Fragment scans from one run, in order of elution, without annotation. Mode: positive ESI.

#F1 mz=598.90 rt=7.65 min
401.61 <100>
227.35 <54>
245.38 <52>
231.35 <51>
213.32 <39>
402.62 <30>
383.59 <28>
173.54 <18>
189.30 <17>
175.27 <11>
125.22 <10>
157.24 <9>
384.59 <7>
246.39 <7>
401.58 <6>
228.36 <6>
406.21 <4>
492.23 <3>
352.73 <3>
325.80 <3>

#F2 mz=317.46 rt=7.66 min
317.46 <100>
173.54 <22>
317.54 <17>
247.35 <15>
299.44 <11>
317.51 <10>
289.44 <9>
115.19 <8>
212.19 <8>
257.38 <7>
156.35 <6>
97.16 <6>
99.14 <5>
282.39 <5>
117.71 <5>
85.69 <5>
265.31 <5>
199.73 <5>
188.18 <5>

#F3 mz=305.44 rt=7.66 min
264.46 <100>
305.44 <45>
287.39 <21>
305.53 <20>
183.08 <14>
305.56 <9>
287.45 <9>
305.48 <8>
173.55 <8>
305.46 <7>
146.84 <7>
146.85 <7>
95.18 <7>
269.42 <6>
107.19 <6>
146.86 <6>
200.13 <5>
197.21 <5>
204.05 <5>
223.20 <5>
92.90 <5>
119.20 <5>

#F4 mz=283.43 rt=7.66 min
205.33 <100>
109.21 <71>
265.41 <58>
237.38 <46>
99.14 <36>
283.43 <32>
247.38 <20>
283.41 <15>
283.52 <14>
127.24 <14>
95.18 <13>
137.23 <13>
93.16 <12>
283.54 <11>
123.20 <10>
85.15 <10>
99.11 <3>

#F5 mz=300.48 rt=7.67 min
265.41 <100>
99.14 <32>
121.22 <17>
183.28 <15>
196.15 <15>
173.54 <13>
247.38 <12>
173.11 <11>
205.33 <10>
300.53 <10>
93.16 <10>
207.31 <9>
300.49 <8>
101.16 <8>
85.15 <7>
300.55 <7>
123.20 <7>
191.14 <6>
89.15 <6>
155.09 <5>
214.18 <5>
236.10 <4>

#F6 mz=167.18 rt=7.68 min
85.04 <100>
167.27 <40>
103.07 <21>
139.21 <18>
107.19 <16>
125.22 <13>
55.07 <12>
57.02 <8>
126.11 <8>
111.19 <7>
121.10 <7>
149.24 <7>
93.16 <6>
121.22 <6>
144.14 <5>
81.15 <5>
111.15 <4>
109.17 <4>
79.13 <4>
91.14 <3>
167.24 <3>
83.17 <3>

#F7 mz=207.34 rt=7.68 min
85.04 <100>
207.40 <53>
137.23 <28>
144.14 <23>
126.11 <23>
147.26 <16>
103.07 <16>
107.19 <15>
89.15 <15>
123.20 <15>
71.12 <13>
189.31 <12>
149.24 <11>
167.18 <10>
57.13 <9>
95.18 <7>
207.34 <7>
121.10 <7>
162.17 <4>
119.20 <4>
55.11 <4>
105.17 <4>

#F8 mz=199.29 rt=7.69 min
139.21 <100>
74.17 <56>
167.24 <37>
111.19 <29>
93.16 <29>
199.38 <25>
115.09 <24>
55.99 <14>
55.07 <14>
100.17 <13>
111.15 <13>
83.17 <13>
121.18 <9>
173.54 <8>
55.11 <8>
97.06 <7>
158.31 <6>
159.12 <6>
136.08 <6>
72.12 <6>
95.18 <5>
115.09 <5>

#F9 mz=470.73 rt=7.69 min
273.44 <100>
217.36 <32>
173.54 <31>
139.25 <16>
241.38 <15>
274.45 <14>
203.33 <10>
121.22 <9>
259.41 <7>
318.38 <4>
70.42 <4>
180.50 <4>
129.93 <4>
237.33 <4>
422.50 <4>
137.66 <4>
213.36 <4>
167.05 <4>
130.25 <4>
389.23 <4>
149.24 <3>
78.91 <3>

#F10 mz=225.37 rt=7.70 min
123.20 <100>
167.27 <60>
107.19 <29>
149.24 <27>
147.26 <21>
225.35 <16>
85.04 <16>
137.23 <15>
125.22 <12>
99.14 <11>
189.31 <10>
93.16 <10>
121.22 <9>
123.24 <9>
225.42 <9>
118.10 <8>
162.17 <8>
71.12 <8>
95.18 <7>
141.14 <5>
185.21 <5>
144.14 <4>

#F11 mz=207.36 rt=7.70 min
85.04 <100>
103.07 <22>
126.11 <22>
144.14 <17>
207.40 <16>
137.23 <12>
121.10 <8>
89.15 <7>
123.20 <7>
147.26 <7>
107.19 <6>
71.12 <5>
189.32 <5>
95.18 <4>
149.24 <4>
57.13 <3>
207.34 <3>
167.18 <3>
57.02 <2>
55.11 <2>

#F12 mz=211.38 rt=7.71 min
107.19 <100>
175.32 <47>
105.17 <45>
193.35 <42>
135.25 <33>
71.12 <29>
133.23 <17>
81.15 <17>
89.04 <14>
95.18 <14>
93.16 <13>
115.09 <13>
119.20 <13>
147.11 <12>
79.13 <11>
211.38 <10>
129.08 <10>
125.22 <9>
138.12 <8>
170.15 <7>
121.22 <6>
123.24 <6>

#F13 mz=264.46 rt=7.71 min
264.46 <100>
163.24 <20>
97.12 <11>
187.30 <9>
107.19 <9>
149.24 <7>
125.22 <5>
247.38 <5>
205.33 <5>
219.36 <5>
173.54 <4>
264.42 <4>
111.15 <4>
219.39 <4>
232.40 <3>
109.21 <3>
223.35 <3>
121.15 <3>
157.20 <3>
139.18 <2>
158.18 <1>
144.96 <1>

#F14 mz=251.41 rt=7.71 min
251.41 <100>
59.11 <28>
251.46 <10>
251.43 <7>
93.16 <6>
133.23 <6>
123.20 <5>
173.54 <5>
173.55 <4>
107.19 <4>
81.15 <4>
146.85 <4>
84.04 <4>
251.38 <4>
126.10 <4>
95.14 <4>
89.17 <3>
149.24 <3>
193.35 <3>
136.01 <3>
182.15 <3>
77.04 <3>

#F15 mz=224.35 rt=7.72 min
224.35 <100>
93.16 <65>
114.08 <60>
165.22 <42>
160.13 <32>
132.11 <28>
121.18 <27>
79.13 <21>
155.14 <20>
142.10 <19>
183.17 <18>
58.12 <13>
91.14 <12>
60.14 <8>
119.17 <6>
73.01 <6>
156.13 <5>
57.00 <5>
95.14 <4>
178.13 <4>
201.17 <4>
179.17 <3>

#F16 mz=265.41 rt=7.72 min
163.24 <100>
107.19 <53>
187.30 <53>
97.12 <44>
265.41 <43>
125.22 <28>
149.24 <27>
265.49 <27>
247.38 <26>
219.36 <25>
111.15 <21>
159.27 <20>
205.33 <18>
265.46 <18>
95.18 <17>
109.21 <17>
139.18 <15>
191.26 <13>
121.15 <11>
157.21 <8>
69.10 <5>
93.13 <3>

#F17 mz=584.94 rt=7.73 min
229.37 <100>
269.44 <48>
387.62 <40>
351.60 <29>
173.55 <23>
369.63 <21>
245.38 <21>
217.36 <19>
277.49 <18>
230.37 <16>
227.35 <12>
189.30 <12>
155.26 <11>
352.61 <10>
388.63 <10>
370.63 <10>
132.05 <4>
155.11 <4>
75.06 <4>
146.85 <4>

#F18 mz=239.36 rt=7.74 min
85.11 <100>
125.22 <66>
137.23 <62>
221.34 <56>
239.36 <54>
179.28 <50>
95.18 <43>
107.19 <38>
97.16 <34>
139.21 <30>
197.31 <23>
89.15 <23>
163.24 <22>
161.26 <22>
181.27 <21>
173.54 <21>
153.24 <18>
232.20 <6>
193.80 <6>
134.02 <5>
77.07 <5>
225.25 <5>

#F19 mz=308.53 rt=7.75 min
308.53 <100>
290.50 <26>
173.54 <12>
59.11 <6>
173.55 <5>
291.48 <3>
308.49 <2>
137.20 <2>
262.48 <2>
308.56 <2>
290.54 <2>
194.31 <2>
291.50 <2>
125.22 <2>
59.11 <1>
123.20 <1>
116.97 <1>
65.05 <1>

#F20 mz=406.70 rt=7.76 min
94.16 <100>
406.70 <25>
173.54 <20>
95.16 <7>
406.67 <6>
71.16 <5>
406.60 <4>
125.22 <4>
135.25 <3>
107.19 <3>
77.54 <3>
123.20 <3>
236.65 <3>
122.64 <3>
142.78 <3>
87.89 <3>
144.70 <3>
152.07 <3>
65.52 <3>
97.20 <3>

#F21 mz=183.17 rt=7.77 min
114.08 <100>
119.09 <58>
142.12 <49>
132.10 <41>
155.14 <36>
73.01 <25>
173.55 <23>
123.20 <19>
160.13 <16>
142.10 <15>
183.37 <15>
59.99 <14>
57.00 <14>
95.18 <11>
183.28 <10>
183.17 <9>
99.14 <9>
165.25 <9>
91.04 <6>
125.18 <5>
74.58 <5>
75.69 <4>

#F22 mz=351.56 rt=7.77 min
351.56 <100>
351.53 <15>
173.54 <13>
173.55 <10>
351.61 <9>
351.49 <9>
101.16 <8>
153.24 <7>
211.34 <7>
133.23 <7>
281.02 <6>
157.13 <6>
193.31 <6>
333.53 <6>
79.13 <6>
84.57 <5>
259.08 <5>
135.21 <5>
99.14 <5>
181.22 <5>
152.19 <5>
170.92 <5>

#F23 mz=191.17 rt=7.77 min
106.07 <100>
131.22 <65>
133.23 <55>
191.30 <44>
150.10 <33>
191.33 <32>
135.21 <24>
109.21 <23>
91.14 <17>
109.17 <14>
191.26 <13>
173.54 <12>
150.18 <11>
146.85 <11>
105.17 <10>
109.01 <10>
149.24 <10>
146.85 <10>
173.30 <10>
107.19 <9>
119.20 <9>
121.22 <8>

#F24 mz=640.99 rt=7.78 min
640.99 <100>
478.78 <97>
136.20 <84>
479.78 <28>
173.54 <11>
386.64 <9>
325.56 <4>
91.13 <3>
204.73 <3>
211.04 <3>
476.84 <3>
286.99 <3>
124.81 <2>
193.93 <2>
251.45 <2>
234.77 <2>
83.96 <2>
101.78 <2>
137.67 <2>
111.58 <2>
231.24 <2>

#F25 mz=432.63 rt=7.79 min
235.34 <100>
161.23 <39>
253.37 <38>
97.20 <17>
173.55 <9>
236.35 <7>
254.38 <4>
146.23 <4>
125.22 <3>
179.26 <3>
173.54 <2>
415.67 <2>
432.71 <2>

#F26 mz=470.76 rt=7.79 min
215.34 <100>
435.69 <21>
173.54 <19>
259.41 <12>
216.35 <10>
453.72 <8>
89.15 <6>
303.48 <6>
347.55 <5>
436.70 <4>
391.62 <4>
303.43 <3>
470.76 <3>
125.22 <3>
382.08 <3>
69.79 <3>
84.85 <3>
257.38 <3>
80.56 <2>
216.21 <2>
81.17 <2>
278.44 <2>

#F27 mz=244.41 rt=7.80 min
244.41 <100>
226.38 <46>
173.55 <27>
170.26 <22>
244.45 <11>
184.26 <11>
97.20 <9>
69.14 <8>
109.21 <8>
189.30 <7>
125.22 <7>
132.21 <6>
184.29 <6>
216.39 <6>
55.11 <6>
226.40 <6>
200.95 <6>
57.92 <5>

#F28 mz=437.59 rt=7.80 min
437.59 <100>
437.69 <25>
437.65 <23>
437.72 <15>
173.55 <11>
173.54 <10>
401.58 <10>
146.85 <8>
437.77 <7>
437.61 <7>
115.48 <6>
193.09 <6>
74.60 <5>
257.93 <5>
155.77 <5>
213.93 <5>
67.69 <5>
200.86 <5>
196.22 <5>

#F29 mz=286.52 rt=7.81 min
158.27 <100>
140.25 <36>
95.18 <14>
97.20 <10>
286.52 <7>
122.22 <2>
123.20 <2>
159.28 <2>
112.22 <2>

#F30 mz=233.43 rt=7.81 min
216.39 <100>
108.07 <33>
152.10 <27>
147.20 <17>
93.16 <11>
174.30 <10>
173.54 <10>
173.55 <8>
175.23 <8>
79.13 <8>
170.13 <8>
216.35 <7>
187.32 <7>
186.31 <6>
173.29 <6>
215.67 <5>
121.18 <4>
85.77 <4>
81.82 <4>
108.77 <4>
109.07 <4>
131.96 <4>

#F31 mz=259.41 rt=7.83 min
125.22 <100>
97.20 <92>
259.41 <62>
55.11 <45>
203.33 <42>
189.30 <31>
107.19 <30>
83.17 <26>
171.27 <26>
57.09 <20>
135.21 <20>
67.12 <16>
153.24 <15>
79.13 <12>
185.30 <11>
81.15 <10>
69.10 <5>
55.07 <4>
196.16 <3>
173.12 <3>
191.14 <3>
173.11 <2>

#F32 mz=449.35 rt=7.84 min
413.30 <100>
431.32 <56>
414.30 <15>
449.70 <15>
449.35 <14>
432.33 <7>
385.27 <7>
173.54 <5>
173.55 <4>
388.28 <4>
449.66 <4>
449.75 <2>

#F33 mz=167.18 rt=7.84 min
85.04 <100>
103.07 <18>
126.11 <14>
144.14 <10>
57.02 <8>
121.10 <6>
167.18 <4>
167.27 <3>

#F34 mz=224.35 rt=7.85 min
224.35 <100>
93.16 <63>
114.08 <59>
165.22 <36>
132.11 <28>
160.13 <28>
121.18 <25>
155.14 <22>
183.17 <20>
142.10 <20>
79.13 <18>
58.12 <13>
91.14 <12>
60.14 <10>
119.17 <6>
156.13 <6>
73.01 <6>
201.17 <5>
95.14 <5>
178.13 <4>
57.00 <4>
179.17 <4>

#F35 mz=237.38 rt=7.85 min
237.38 <100>
159.27 <21>
181.27 <13>
163.24 <11>
219.36 <10>
93.16 <8>
121.18 <7>
177.30 <6>
109.17 <6>
137.20 <6>
173.15 <6>
135.21 <5>
85.11 <4>
99.14 <4>
139.21 <4>
151.23 <4>
131.22 <4>
127.10 <4>
107.19 <3>
177.22 <2>
155.12 <2>
196.19 <2>

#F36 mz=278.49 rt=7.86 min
278.49 <100>
219.27 <53>
246.43 <25>
201.25 <20>
214.13 <8>
173.54 <8>
237.38 <5>
218.41 <4>
238.38 <4>
278.45 <4>
149.17 <4>
166.25 <4>
278.52 <4>
237.17 <3>
192.36 <3>
170.10 <2>
232.44 <2>
260.46 <2>
159.27 <2>
243.34 <2>
173.55 <2>
278.41 <2>

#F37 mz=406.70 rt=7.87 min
94.16 <100>
406.70 <24>
406.67 <5>
173.54 <4>
406.63 <4>
95.16 <4>
146.85 <3>
71.16 <3>
146.84 <3>
146.86 <3>
166.10 <2>
286.22 <2>
361.91 <2>
245.36 <2>
97.16 <2>
135.21 <2>
131.40 <2>
178.31 <2>
111.53 <2>
276.67 <2>
119.67 <2>
180.97 <2>

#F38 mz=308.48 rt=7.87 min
308.48 <100>
86.18 <47>
308.53 <30>
195.28 <26>
101.16 <10>
290.50 <8>
137.20 <6>
221.13 <6>
173.54 <6>
59.11 <6>
308.56 <5>
244.16 <4>
97.16 <3>
69.10 <3>
111.19 <3>
290.46 <3>
291.41 <2>
123.20 <2>
253.93 <2>
92.46 <2>
65.06 <2>
174.17 <2>

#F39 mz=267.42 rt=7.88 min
183.28 <100>
165.25 <46>
267.47 <35>
125.18 <19>
123.20 <16>
95.18 <16>
137.23 <15>
97.16 <14>
267.42 <14>
81.15 <14>
93.16 <13>
191.30 <12>
267.51 <12>
249.40 <11>
173.55 <10>
207.39 <9>
169.79 <6>
222.96 <5>
146.05 <5>
130.83 <4>
154.88 <4>
63.01 <4>

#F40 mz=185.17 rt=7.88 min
85.04 <100>
173.54 <25>
103.07 <20>
118.10 <17>
126.11 <11>
173.54 <10>
144.14 <9>
117.09 <9>
173.55 <7>
162.17 <5>
121.08 <5>
170.28 <4>
93.16 <4>
55.11 <4>
185.29 <4>
173.53 <4>
57.99 <4>
62.20 <3>
124.31 <3>
136.33 <3>
134.15 <3>
53.57 <3>

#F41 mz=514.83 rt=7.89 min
215.34 <100>
173.54 <22>
479.76 <15>
259.41 <14>
303.48 <14>
216.35 <10>
480.77 <9>
133.22 <8>
89.15 <8>
497.79 <7>
514.83 <7>
347.55 <6>
435.69 <5>
391.62 <4>
304.49 <3>
241.38 <3>
351.44 <3>
125.11 <3>
219.98 <3>
369.43 <2>
404.82 <2>
352.27 <2>

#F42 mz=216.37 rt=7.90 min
184.32 <100>
139.25 <36>
121.22 <35>
216.39 <23>
69.14 <19>
93.16 <14>
138.26 <14>
173.55 <13>
55.11 <10>
81.15 <9>
97.20 <8>
156.29 <8>
95.18 <8>
149.24 <7>
173.54 <6>
79.13 <5>
175.13 <3>
82.06 <3>
150.11 <2>

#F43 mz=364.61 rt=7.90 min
364.61 <100>
346.58 <15>
332.55 <12>
249.39 <8>
364.65 <7>
364.57 <6>
173.54 <6>
146.85 <5>
146.86 <5>
173.05 <5>
89.15 <4>
99.14 <4>
314.52 <4>
185.58 <4>
110.50 <4>
109.21 <4>
173.55 <4>
364.54 <4>
162.50 <3>
283.18 <3>
85.68 <3>
146.84 <3>

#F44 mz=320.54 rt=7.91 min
320.54 <100>
288.48 <30>
279.37 <27>
302.51 <22>
173.55 <17>
219.27 <8>
134.23 <6>
280.37 <6>
76.04 <4>
270.45 <4>
113.17 <3>
100.93 <3>
64.06 <3>
112.15 <3>
207.92 <3>
158.96 <3>
70.60 <3>
289.49 <3>
280.52 <3>
67.05 <3>
160.35 <3>
110.99 <3>

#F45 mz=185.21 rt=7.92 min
85.04 <100>
103.07 <16>
126.11 <13>
118.10 <13>
121.08 <11>
117.09 <10>
144.14 <9>
173.54 <9>
121.10 <7>
100.07 <5>
103.98 <4>
108.82 <4>
163.19 <4>
63.02 <4>
79.13 <4>
104.10 <4>
156.96 <4>
62.52 <4>
181.21 <4>
170.16 <4>
104.33 <4>
64.22 <4>

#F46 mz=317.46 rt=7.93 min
317.46 <100>
271.41 <70>
299.44 <29>
289.44 <15>
317.54 <14>
173.55 <10>
317.51 <6>
230.22 <5>
257.38 <5>
99.14 <5>
317.57 <4>
272.42 <4>
99.88 <3>
203.31 <3>
137.92 <3>
100.09 <3>
111.19 <3>
298.93 <3>
254.13 <3>
105.17 <3>
244.34 <3>

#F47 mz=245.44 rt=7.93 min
245.44 <100>
173.54 <18>
177.15 <17>
115.09 <8>
173.55 <7>
173.53 <5>
133.11 <5>
188.32 <4>
245.38 <3>
205.17 <3>
245.34 <3>
173.56 <2>
62.85 <2>
105.75 <2>
114.20 <2>
245.41 <2>
87.20 <2>
111.66 <2>
108.26 <2>
97.03 <2>
98.17 <2>

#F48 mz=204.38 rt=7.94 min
204.38 <100>
204.34 <21>
204.30 <21>
144.19 <13>
173.55 <9>
132.21 <7>
85.20 <6>
189.77 <6>
160.34 <6>
67.18 <5>
86.26 <5>
83.05 <5>
119.42 <5>
64.82 <5>
58.52 <5>
92.59 <5>
147.21 <5>
54.45 <4>

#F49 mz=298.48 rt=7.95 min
298.48 <100>
173.54 <28>
150.28 <14>
298.51 <6>
131.18 <5>
107.16 <4>
103.16 <3>
149.38 <3>
269.24 <3>
150.66 <3>
219.81 <3>
69.14 <3>
62.77 <3>
58.79 <3>
74.27 <2>
107.07 <2>
298.53 <2>
68.30 <2>
64.00 <2>

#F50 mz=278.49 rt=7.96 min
278.49 <100>
219.27 <48>
246.43 <21>
201.25 <17>
214.13 <6>
164.31 <6>
218.41 <4>
260.42 <4>
278.45 <4>
173.55 <4>
170.10 <4>
150.28 <3>
149.17 <3>
237.17 <3>
136.25 <2>
260.46 <2>
261.37 <2>
205.25 <2>
166.25 <2>
237.35 <2>
247.43 <1>
196.11 <1>

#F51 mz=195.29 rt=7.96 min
153.24 <100>
69.07 <29>
125.22 <25>
195.30 <23>
85.19 <13>
89.15 <11>
107.19 <8>
114.08 <6>
195.28 <6>
195.38 <5>
195.32 <4>
138.20 <4>
110.07 <3>
72.02 <3>
173.54 <3>
135.21 <3>
136.18 <2>
83.13 <2>
121.22 <2>
132.10 <2>
133.22 <2>

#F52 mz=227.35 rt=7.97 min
195.29 <100>
153.24 <87>
163.27 <85>
227.35 <77>
135.25 <41>
95.18 <36>
93.16 <33>
145.24 <29>
107.19 <28>
227.39 <23>
209.32 <21>
79.13 <19>
227.44 <17>
173.54 <17>
125.22 <16>
181.30 <16>
120.09 <14>
69.07 <11>
164.10 <11>
85.04 <10>
164.13 <8>
115.09 <6>

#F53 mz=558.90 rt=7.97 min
215.34 <100>
523.83 <19>
259.41 <14>
216.35 <13>
541.86 <11>
303.48 <10>
133.22 <10>
89.15 <10>
558.90 <9>
524.84 <7>
347.55 <7>
146.85 <5>
391.62 <4>
542.86 <4>
435.69 <4>
173.54 <3>
146.86 <3>
108.02 <3>
307.46 <3>
154.61 <3>
220.36 <3>
319.67 <3>

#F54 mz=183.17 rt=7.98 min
114.08 <100>
183.37 <46>
119.09 <44>
142.12 <19>
57.00 <17>
142.10 <15>
132.10 <13>
73.01 <13>
59.99 <13>
101.06 <12>
155.14 <11>
123.20 <11>
91.04 <10>
98.07 <9>
173.54 <9>
160.13 <8>
95.18 <7>
165.25 <6>
125.18 <4>
55.11 <4>
65.97 <4>
101.21 <4>

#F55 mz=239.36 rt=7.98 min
179.28 <100>
203.31 <93>
221.34 <72>
161.26 <64>
133.23 <53>
239.36 <38>
151.26 <26>
239.45 <26>
193.31 <21>
89.15 <18>
143.23 <15>
69.14 <14>
175.29 <14>
123.20 <13>
221.42 <13>
221.37 <13>
151.19 <7>
207.76 <6>
132.95 <5>
74.11 <5>

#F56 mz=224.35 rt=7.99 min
85.04 <100>
144.14 <51>
162.17 <43>
118.10 <36>
180.32 <29>
162.13 <17>
103.07 <16>
117.09 <12>
126.11 <10>
185.21 <8>
116.12 <7>
100.07 <7>
121.10 <6>
144.10 <6>
98.09 <6>
141.14 <6>
166.29 <5>
99.06 <5>
173.54 <5>
152.29 <4>
93.16 <4>
183.29 <4>

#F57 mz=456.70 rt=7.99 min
456.70 <100>
303.43 <56>
394.59 <40>
257.38 <37>
285.41 <27>
439.66 <23>
411.64 <15>
87.13 <8>
422.61 <8>
395.60 <8>
304.44 <6>
421.63 <6>
440.66 <5>
258.39 <5>
173.54 <4>
412.64 <3>
317.46 <3>
286.41 <3>
404.59 <2>
439.73 <1>
438.68 <1>

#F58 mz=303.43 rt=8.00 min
257.38 <100>
303.51 <29>
303.43 <20>
229.36 <17>
285.41 <16>
173.54 <11>
303.42 <6>
209.09 <5>
258.39 <5>
303.46 <5>
227.12 <4>
303.48 <4>
303.55 <4>
287.43 <4>
239.38 <3>
70.01 <3>
144.70 <3>
183.76 <3>
62.60 <3>
100.05 <3>
292.02 <3>

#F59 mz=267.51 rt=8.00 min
249.48 <100>
267.51 <97>
165.30 <42>
183.28 <26>
173.54 <14>
267.47 <12>
267.42 <11>
249.40 <10>
165.25 <10>
93.16 <7>
95.18 <7>
121.22 <6>
267.39 <6>
208.34 <4>
109.21 <4>
137.23 <4>
76.00 <4>
76.05 <3>
78.08 <3>
120.95 <3>

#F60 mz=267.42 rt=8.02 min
183.28 <100>
267.51 <95>
249.48 <90>
165.25 <66>
165.30 <32>
249.40 <27>
231.37 <22>
123.20 <22>
267.42 <21>
191.30 <20>
125.18 <19>
93.16 <16>
105.17 <16>
147.23 <15>
145.25 <14>
95.18 <14>
146.84 <9>
85.04 <8>
144.14 <8>
127.17 <7>
162.17 <7>
90.04 <7>

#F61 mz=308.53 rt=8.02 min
308.53 <100>
276.47 <19>
290.50 <17>
59.11 <3>
248.45 <3>
173.55 <2>
81.15 <2>
137.20 <2>
221.12 <2>
173.54 <2>
308.56 <2>
277.47 <1>
291.48 <1>
107.19 <1>
273.45 <1>
95.14 <1>
217.36 <1>
123.11 <1>
229.07 <1>
188.77 <1>
63.89 <1>

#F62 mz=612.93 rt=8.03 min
415.64 <100>
245.38 <95>
227.35 <70>
189.30 <29>
416.65 <28>
397.62 <20>
125.22 <13>
246.39 <12>
398.62 <9>
228.36 <9>
173.54 <8>
171.27 <8>
612.98 <7>
97.20 <7>
190.30 <4>
184.26 <3>
433.68 <3>
458.93 <2>
143.72 <2>
107.97 <2>
612.92 <2>

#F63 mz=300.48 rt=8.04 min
283.43 <100>
265.41 <62>
114.24 <57>
225.34 <28>
223.35 <28>
181.27 <22>
205.33 <15>
207.31 <12>
196.15 <11>
173.54 <11>
113.17 <11>
247.38 <10>
107.19 <9>
181.30 <8>
99.18 <8>
111.19 <6>
179.28 <6>
173.11 <5>
155.09 <3>
120.03 <3>
74.88 <3>

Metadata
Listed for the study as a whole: Synechococcus, environmental samples
Acquired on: Orbitrap ID-X
Extract: PPL solid-phase extraction
Material: algal extract
Method: Orbitrap ID-X, positive mode, MS2
Project: DOM Interlab-LCMS 2021 - lab13
Repository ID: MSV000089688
